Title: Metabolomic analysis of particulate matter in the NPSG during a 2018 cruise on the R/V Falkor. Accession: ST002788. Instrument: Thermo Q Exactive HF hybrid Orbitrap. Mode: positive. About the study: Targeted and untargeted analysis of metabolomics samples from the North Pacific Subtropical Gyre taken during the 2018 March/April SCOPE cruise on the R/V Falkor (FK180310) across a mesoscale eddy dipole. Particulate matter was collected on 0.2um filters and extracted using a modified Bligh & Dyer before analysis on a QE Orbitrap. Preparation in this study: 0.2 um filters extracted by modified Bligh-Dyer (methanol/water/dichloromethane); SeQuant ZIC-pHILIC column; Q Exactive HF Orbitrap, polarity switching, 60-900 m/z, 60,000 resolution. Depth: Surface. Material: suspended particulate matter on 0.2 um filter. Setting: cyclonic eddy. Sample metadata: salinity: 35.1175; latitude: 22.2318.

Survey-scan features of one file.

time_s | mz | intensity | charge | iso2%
1215 | 768.780 | 9.4e4 | - | -
1216 | 90.526 | 1.8e5 | - | -
1216 | 776.765 | 1.5e5 | - | -
1216 | 317.917 | 1.1e5 | - | -
1216 | 294.913 | 1.1e5 | - | -
1217 | 149.024 | 1.7e5 | - | -
1217 | 166.046 | 1.6e5 | - | -
1217 | 165.012 | 1.2e5 | - | -
1217 | 209.942 | 9.2e4 | - | -
1218 | 877.747 | 1.6e5 | - | -
1218 | 160.902 | 1.6e5 | - | -
1218 | 94.930 | 1.5e5 | - | -
1218 | 835.756 | 1.4e5 | - | -
1218 | 227.317 | 1.3e5 | - | -
1218 | 458.875 | 1.3e5 | - | -
1218 | 602.787 | 1.1e5 | - | -
1219 | 333.902 | 1.9e5 | - | -
1219 | 798.748 | 1.5e5 | - | -
1219 | 109.065 | 1.1e5 | - | -
1219 | 360.923 | 9.8e4 | - | -
1219 | 625.798 | 3.0e5 | - | -
1219 | 382.867 | 1.8e5 | - | -
1219 | 622.795 | 1.8e5 | - | -
1219 | 352.876 | 1.1e5 | - | -
1220 | 111.040 | 2.5e5 | - | -
1220 | 567.843 | 2.2e5 | - | -
1220 | 895.785 | 1.8e5 | - | -
1220 | 560.358 | 1.6e5 | - | -
1220 | 633.785 | 1.2e5 | - | -
1220 | 421.871 | 1.1e5 | - | -
1221 | 171.113 | 1.7e5 | - | -
1221 | 186.957 | 1.6e5 | - | -
1221 | 282.279 | 1.2e5 | - | -
1222 | 544.829 | 2.8e5 | - | -
1222 | 292.883 | 2.7e5 | - | -
1222 | 591.358 | 2.4e5 | - | -
1222 | 547.832 | 1.7e5 | - | -
1222 | 128.847 | 1.6e5 | - | -
1222 | 780.714 | 1.5e5 | - | -
1222 | 123.100 | 1.3e5 | - | -
1222 | 809.301 | 1.2e5 | - | -
1223 | 664.789 | 2.6e5 | - | -
1223 | 671.835 | 2.5e5 | - | -
1223 | 695.789 | 1.2e5 | - | -
1223 | 336.872 | 1.1e5 | - | -
1223 | 761.294 | 1.1e5 | - | -
1224 | 100.025 | 3.9e5 | - | -
1224 | 736.748 | 2.2e5 | - | -
1224 | 253.105 | 1.9e5 | - | -
1224 | 820.730 | 1.8e5 | - | -
1224 | 143.049 | 1.6e5 | - | -
1224 | 767.809 | 1.4e5 | - | -
1224 | 736.309 | 1.1e5 | - | -
1225 | 561.808 | 2.1e5 | - | -
1225 | 810.771 | 1.8e5 | - | -
1225 | 604.318 | 1.7e5 | - | -
1225 | 536.842 | 1.7e5 | - | -
1225 | 692.750 | 1.5e5 | - | -
1225 | 128.876 | 1.4e5 | - | -
1225 | 186.918 | 1.2e5 | - | -
1225 | 863.816 | 1.2e5 | - | -
1226 | 782.737 | 2.4e5 | - | -
1226 | 537.875 | 1.6e5 | - | -
1226 | 506.836 | 1.6e5 | - | -
1226 | 615.310 | 1.3e5 | - | -
1227 | 626.839 | 3.7e5 | - | -
1227 | 569.814 | 2.4e5 | - | -
1227 | 290.910 | 1.6e5 | - | -
1227 | 542.318 | 1.5e5 | - | -
1227 | 675.780 | 1.2e5 | - | -
1227 | 398.848 | 1.1e5 | - | -
1227 | 560.798 | 9.3e4 | - | -
1227 | 768.780 | 2.1e5 | - | -
1227 | 865.285 | 1.6e5 | - | -
1227 | 731.764 | 1.2e5 | - | -
1227 | 194.118 | 1.1e5 | - | -
1228 | 582.840 | 1.8e5 | - | -
1228 | 306.858 | 1.4e5 | - | -
1228 | 83.038 | 1.2e5 | - | -
1229 | 838.767 | 1.9e5 | - | -
1229 | 721.776 | 1.4e5 | - | -
1230 | 638.778 | 2.1e5 | - | -
1230 | 697.823 | 1.8e5 | - | -
1230 | 73.066 | 1.2e5 | - | -
1230 | 72.081 | 1.0e5 | - | -
1231 | 600.815 | 2.8e5 | - | -
1231 | 664.850 | 1.9e5 | - | -
1231 | 799.779 | 1.7e5 | - | -
1232 | 895.787 | 2.1e5 | - | -
1232 | 186.957 | 1.9e5 | - | -
1232 | 315.907 | 1.8e5 | - | -
1232 | 166.046 | 1.7e5 | - | -
1232 | 780.714 | 1.7e5 | - | -
1232 | 758.725 | 1.7e5 | - | -
1232 | 142.967 | 1.7e5 | - | -
1232 | 726.790 | 1.5e5 | - | -
1232 | 514.834 | 1.4e5 | - | -
1232 | 359.895 | 1.4e5 | - | -
1232 | 677.777 | 1.3e5 | - | -
1233 | 794.804 | 2.7e5 | - | -
1233 | 537.875 | 1.5e5 | - | -
1234 | 715.798 | 2.3e5 | - | -
1234 | 455.846 | 2.2e5 | - | -
1234 | 227.316 | 1.3e5 | - | -
1234 | 60.064 | 1.1e5 | - | -
1234 | 506.874 | 2.3e5 | - | -
1234 | 209.942 | 1.4e5 | - | -
1235 | 413.861 | 3.5e5 | - | -
1235 | 598.843 | 3.0e5 | - | -
1235 | 128.845 | 2.2e5 | - | -
1235 | 757.789 | 2.0e5 | - | -
1235 | 251.896 | 1.7e5 | - | -
1235 | 874.305 | 1.5e5 | - | -
1236 | 642.807 | 2.3e5 | - | -
1236 | 213.939 | 2.1e5 | - | -
1236 | 883.762 | 1.9e5 | - | -
1236 | 610.804 | 1.6e5 | - | -
1236 | 653.796 | 1.6e5 | - | -
1236 | 637.797 | 1.4e5 | - | -
1237 | 872.772 | 2.1e5 | - | -
1237 | 505.840 | 2.1e5 | - | -
1237 | 635.322 | 2.0e5 | - | -
1237 | 750.803 | 1.8e5 | - | -
1237 | 215.093 | 1.5e5 | - | -
1237 | 139.076 | 1.3e5 | - | -
1237 | 767.309 | 1.1e5 | - | -
1237 | 210.943 | 9.6e4 | - | -
1238 | 572.807 | 4.0e5 | - | -
1238 | 532.835 | 1.8e5 | - | -
1238 | 892.782 | 1.4e5 | - | -
1238 | 98.072 | 1.2e5 | - | -
1238 | 267.121 | 9.7e4 | - | -
1239 | 237.110 | 1.6e5 | - | -
1239 | 664.850 | 1.5e5 | - | -
1239 | 458.875 | 1.4e5 | - | -
1240 | 717.770 | 1.7e5 | - | -
1240 | 677.776 | 1.4e5 | - | -
1240 | 294.952 | 1.4e5 | - | -
1241 | 374.892 | 1.5e5 | - | -
1242 | 888.741 | 2.0e5 | - | -
1242 | 622.797 | 1.7e5 | - | -
1242 | 582.838 | 1.3e5 | - | -
1242 | 111.081 | 1.3e5 | - | -
1243 | 799.780 | 2.6e5 | - | -
1243 | 611.805 | 2.2e5 | - | -
1243 | 753.748 | 1.8e5 | - | -
1243 | 780.837 | 1.5e5 | - | -
1243 | 454.843 | 1.5e5 | - | -
1243 | 73.066 | 1.4e5 | - | -
1243 | 233.991 | 1.4e5 | - | -
1243 | 767.810 | 1.2e5 | - | -
1244 | 664.788 | 1.9e5 | - | -
1244 | 814.277 | 1.8e5 | - | -
1244 | 540.348 | 1.3e5 | - | -
1245 | 647.781 | 3.0e5 | - | -
1245 | 626.800 | 1.6e5 | - | -
1245 | 726.791 | 1.6e5 | - | -
1245 | 863.816 | 1.6e5 | - | -
1245 | 792.795 | 1.6e5 | - | -
1245 | 845.275 | 1.4e5 | - | -
1245 | 660.781 | 1.1e5 | - | -
1246 | 866.723 | 2.3e5 | - | -
1246 | 447.348 | 1.9e5 | - | -
1246 | 822.746 | 1.8e5 | - | -
1246 | 730.295 | 1.8e5 | - | -
1247 | 696.853 | 3.1e5 | - | -
1247 | 841.771 | 2.4e5 | - | -
1247 | 881.788 | 1.8e5 | - | -
1247 | 569.814 | 1.4e5 | - | -
1248 | 762.765 | 4.0e5 | - | -
1248 | 298.923 | 3.9e5 | - | -
1248 | 593.330 | 2.5e5 | - | -
1248 | 73.533 | 2.3e5 | - | -
1248 | 227.311 | 2.1e5 | - | -
1248 | 443.905 | 1.4e5 | - | -
1249 | 719.304 | 1.9e5 | - | -
1249 | 537.875 | 1.5e5 | - | -
1249 | 686.766 | 1.2e5 | - | -
1249 | 721.778 | 2.6e5 | - | -
1249 | 275.940 | 1.9e5 | - | -
1249 | 98.072 | 1.1e5 | - | -
1250 | 783.778 | 2.4e5 | - | -
1250 | 613.839 | 2.2e5 | - | -
1250 | 741.285 | 1.7e5 | - | -
1251 | 644.840 | 3.5e5 | - | -
1251 | 554.815 | 3.3e5 | - | -
1251 | 560.358 | 2.5e5 | - | -
1251 | 772.285 | 2.4e5 | - | -
1251 | 635.322 | 2.2e5 | - | -
1251 | 805.759 | 2.1e5 | - | -
1251 | 792.794 | 1.7e5 | - | -
1251 | 810.771 | 1.6e5 | - | -
1251 | 421.871 | 1.6e5 | - | -
1251 | 83.038 | 1.6e5 | - | -
1251 | 129.063 | 1.5e5 | - | -
1251 | 242.915 | 1.5e5 | - | -
1251 | 616.816 | 1.4e5 | - | -
1251 | 91.543 | 1.0e5 | - | -
1252 | 488.870 | 3.7e5 | - | -
1252 | 748.832 | 2.8e5 | - | -
1253 | 857.738 | 2.4e5 | - | -
1253 | 186.957 | 2.4e5 | - | -
1253 | 677.313 | 2.4e5 | - | -
1253 | 315.907 | 2.4e5 | - | -
1253 | 542.819 | 1.8e5 | - | -
1254 | 877.748 | 3.7e5 | - | -
1254 | 781.804 | 3.6e5 | - | -
1254 | 659.778 | 3.6e5 | 1 | -
1254 | 865.786 | 2.1e5 | - | -
1254 | 582.840 | 2.1e5 | - | -
1254 | 455.846 | 1.9e5 | - | -
1254 | 358.854 | 1.7e5 | - | -
1254 | 233.992 | 1.5e5 | - | -
1255 | 624.330 | 2.7e5 | - | -
1255 | 845.776 | 2.3e5 | - | -
1255 | 700.799 | 1.9e5 | - | -
1255 | 832.814 | 1.2e5 | - | -
1256 | 622.859 | 1.9e5 | - | -
1256 | 604.320 | 1.7e5 | - | -
1256 | 72.081 | 1.2e5 | - | -
1256 | 874.305 | 2.4e5 | - | -
1256 | 248.931 | 2.2e5 | - | -
1256 | 540.349 | 1.7e5 | - | -
1257 | 531.834 | 2.9e5 | - | -
1257 | 129.061 | 2.4e5 | - | -
1257 | 740.817 | 1.9e5 | - | -
1257 | 765.743 | 1.7e5 | - | -
1257 | 123.007 | 1.7e5 | - | -
1258 | 506.874 | 2.4e5 | - | -
1258 | 839.799 | 2.0e5 | - | -
1258 | 688.304 | 2.0e5 | - | -
1258 | 822.746 | 1.9e5 | - | -
1258 | 638.799 | 1.5e5 | - | -
1259 | 102.975 | 2.5e5 | - | -
1259 | 128.817 | 1.4e5 | - | -
1260 | 171.099 | 3.2e5 | - | -
1260 | 359.896 | 1.8e5 | - | -
1260 | 780.837 | 1.5e5 | - | -
1261 | 792.295 | 3.7e5 | - | -
1261 | 857.737 | 2.0e5 | - | -
1261 | 443.904 | 1.7e5 | - | -
1262 | 455.846 | 1.5e5 | - | -
1262 | 124.004 | 1.2e5 | - | -
1263 | 128.846 | 2.9e5 | - | -
1263 | 876.277 | 2.2e5 | - | -
1263 | 845.277 | 2.1e5 | - | -
1263 | 128.877 | 1.6e5 | - | -
1263 | 128.992 | 1.3e5 | - | -
1264 | 615.814 | 3.6e5 | - | -
1264 | 832.314 | 2.8e5 | - | -
1264 | 227.314 | 2.7e5 | - | -
1264 | 129.031 | 2.3e5 | - | -
1264 | 237.110 | 2.2e5 | - | -
1264 | 542.817 | 1.6e5 | - | -
1264 | 438.865 | 1.3e5 | - | -
1264 | 186.918 | 1.1e5 | - | -
1264 | 488.842 | 4.0e5 | - | -
1264 | 572.851 | 4.0e5 | - | -
1264 | 466.857 | 4.0e5 | - | -
1264 | 666.322 | 3.5e5 | - | -
1264 | 731.763 | 2.8e5 | - | -
1264 | 560.358 | 2.2e5 | 2 | -
1264 | 765.743 | 1.6e5 | - | -
1265 | 236.072 | 3.2e5 | - | -
1265 | 567.843 | 3.0e5 | - | -
1265 | 130.134 | 2.8e5 | - | -
1265 | 814.277 | 2.4e5 | - | -
1265 | 834.786 | 2.1e5 | - | -
1265 | 747.796 | 1.2e5 | - | -
1266 | 790.323 | 3.6e5 | - | -
1266 | 795.739 | 2.9e5 | - | -
1267 | 805.760 | 2.0e5 | - | -
1267 | 64.987 | 1.9e5 | - | -
1268 | 657.304 | 1.5e5 | - | -
1268 | 505.841 | 1.3e5 | - | -
1268 | 626.294 | 1.2e5 | - | -
1269 | 616.817 | 1.9e5 | - | -
1269 | 839.798 | 1.7e5 | - | -
1269 | 525.900 | 1.6e5 | - | -
1270 | 865.286 | 3.4e5 | - | -
1270 | 848.720 | 3.4e5 | - | -
1270 | 773.757 | 3.1e5 | - | -
1270 | 90.977 | 3.0e5 | - | -
1270 | 846.748 | 2.7e5 | - | -
1270 | 761.294 | 2.7e5 | 2 | -
1270 | 542.320 | 2.7e5 | - | -
1270 | 506.875 | 2.6e5 | - | -
1270 | 196.941 | 2.5e5 | - | -
1270 | 537.875 | 2.1e5 | - | -
1270 | 529.358 | 1.6e5 | - | -
1270 | 741.283 | 1.1e5 | - | -
1271 | 834.286 | 2.8e5 | - | -
1271 | 423.880 | 3.4e5 | - | -
1271 | 784.744 | 2.6e5 | - | -
1271 | 790.824 | 2.5e5 | - | -
1271 | 863.816 | 2.1e5 | - | -
1271 | 857.739 | 1.9e5 | - | -
1271 | 538.815 | 1.7e5 | - | -
1271 | 730.295 | 1.6e5 | - | -
1271 | 142.967 | 1.5e5 | - | -
1272 | 711.758 | 4.1e5 | - | -
1272 | 426.869 | 3.9e5 | - | -
1272 | 664.350 | 3.7e5 | - | -
1272 | 593.807 | 3.2e5 | - | -
1272 | 103.051 | 2.7e5 | - | -
1272 | 666.822 | 2.6e5 | - | -
1272 | 606.296 | 2.1e5 | - | -
1272 | 803.286 | 2.1e5 | - | -
1272 | 700.799 | 1.8e5 | - | -
1272 | 514.834 | 1.7e5 | - | -
1273 | 531.817 | 3.0e5 | - | -
1273 | 113.108 | 2.7e5 | - | -
1273 | 266.929 | 2.3e5 | - | -
1273 | 214.940 | 2.0e5 | - | -
1273 | 122.547 | 1.8e5 | - | -
1273 | 845.773 | 1.7e5 | - | -
1273 | 209.942 | 1.6e5 | - | -
1273 | 438.865 | 1.6e5 | - | -
1273 | 660.780 | 1.6e5 | - | -
1273 | 536.843 | 1.6e5 | - | -
1273 | 235.850 | 1.2e5 | - | -
1274 | 708.313 | 3.6e5 | 2 | -
1274 | 612.869 | 3.2e5 | - | -
1274 | 582.339 | 2.6e5 | - | -
1274 | 865.786 | 2.2e5 | - | -
1274 | 379.917 | 2.1e5 | - | -
1274 | 772.284 | 1.8e5 | - | -
1274 | 463.900 | 1.7e5 | - | -
1274 | 622.859 | 1.6e5 | - | -
1275 | 697.823 | 3.7e5 | - | -
1275 | 604.320 | 2.7e5 | - | -
1275 | 145.980 | 2.4e5 | - | -
1275 | 646.312 | 2.3e5 | - | -
1276 | 401.899 | 2.2e5 | - | -
1276 | 386.888 | 2.0e5 | - | -
1276 | 551.340 | 1.9e5 | - | -
1276 | 121.973 | 1.9e5 | - | -
1276 | 532.835 | 1.8e5 | - | -
1276 | 814.277 | 1.7e5 | - | -
1276 | 615.313 | 1.7e5 | - | -
1277 | 837.729 | 3.3e5 | - | -
1277 | 510.852 | 3.1e5 | - | -
1277 | 580.367 | 1.7e5 | - | -
1277 | 868.728 | 1.7e5 | - | -
1277 | 688.805 | 1.4e5 | - | -
1277 | 644.779 | 1.1e5 | - | -
1278 | 591.358 | 3.5e5 | - | -
1278 | 656.834 | 3.2e5 | - | -
1278 | 753.747 | 2.9e5 | - | -
1278 | 719.803 | 2.6e5 | - | -
1278 | 531.834 | 2.5e5 | - | -
1278 | 253.105 | 1.8e5 | - | -
1278 | 743.753 | 1.7e5 | - | -
1278 | 874.804 | 1.5e5 | - | -
1278 | 736.310 | 2.5e5 | - | -
1278 | 802.820 | 2.3e5 | - | -
1278 | 442.863 | 1.7e5 | - | -
1278 | 83.536 | 1.4e5 | - | -
1279 | 728.823 | 4.1e5 | - | -
1279 | 706.842 | 3.7e5 | - | -
1279 | 622.359 | 3.4e5 | - | -
1279 | 799.780 | 2.9e5 | - | -
1279 | 856.268 | 1.9e5 | - | -
1279 | 822.746 | 1.8e5 | - | -
1279 | 425.853 | 1.6e5 | - | -
1279 | 725.318 | 1.5e5 | - | -
1279 | 657.304 | 1.5e5 | - | -
1279 | 124.004 | 1.4e5 | - | -
1280 | 700.766 | 3.6e5 | - | -
1280 | 613.339 | 3.6e5 | - | -
1280 | 466.857 | 3.4e5 | - | -
1280 | 750.304 | 3.2e5 | - | -
1280 | 598.843 | 3.0e5 | - | -
1280 | 664.851 | 2.6e5 | - | -
1280 | 532.814 | 2.0e5 | - | -
1280 | 699.294 | 1.9e5 | - | -
1280 | 591.859 | 1.9e5 | - | -
1280 | 626.298 | 1.6e5 | - | -
1280 | 463.873 | 1.6e5 | - | -
1280 | 832.815 | 1.4e5 | - | -
1281 | 455.865 | 3.7e5 | - | -
1281 | 757.789 | 3.4e5 | - | -
1281 | 713.826 | 3.3e5 | - | -
1281 | 213.939 | 2.5e5 | - | -
1281 | 227.311 | 2.3e5 | - | -
1281 | 664.789 | 2.3e5 | - | -
1281 | 695.789 | 1.7e5 | - | -
1282 | 74.061 | 1.5e5 | - | -
1282 | 163.033 | 1.5e5 | - | -
1282 | 624.830 | 1.3e5 | - | -
1282 | 316.907 | 1.3e5 | - | -
1283 | 571.348 | 2.8e5 | - | -
1283 | 398.847 | 2.0e5 | - | -
1283 | 253.932 | 1.9e5 | - | -
1283 | 725.817 | 1.9e5 | - | -
1283 | 809.302 | 1.8e5 | - | -
1283 | 852.762 | 1.7e5 | - | -
1283 | 694.319 | 1.7e5 | - | -
1283 | 834.726 | 1.6e5 | - | -
1284 | 830.781 | 3.8e5 | - | -
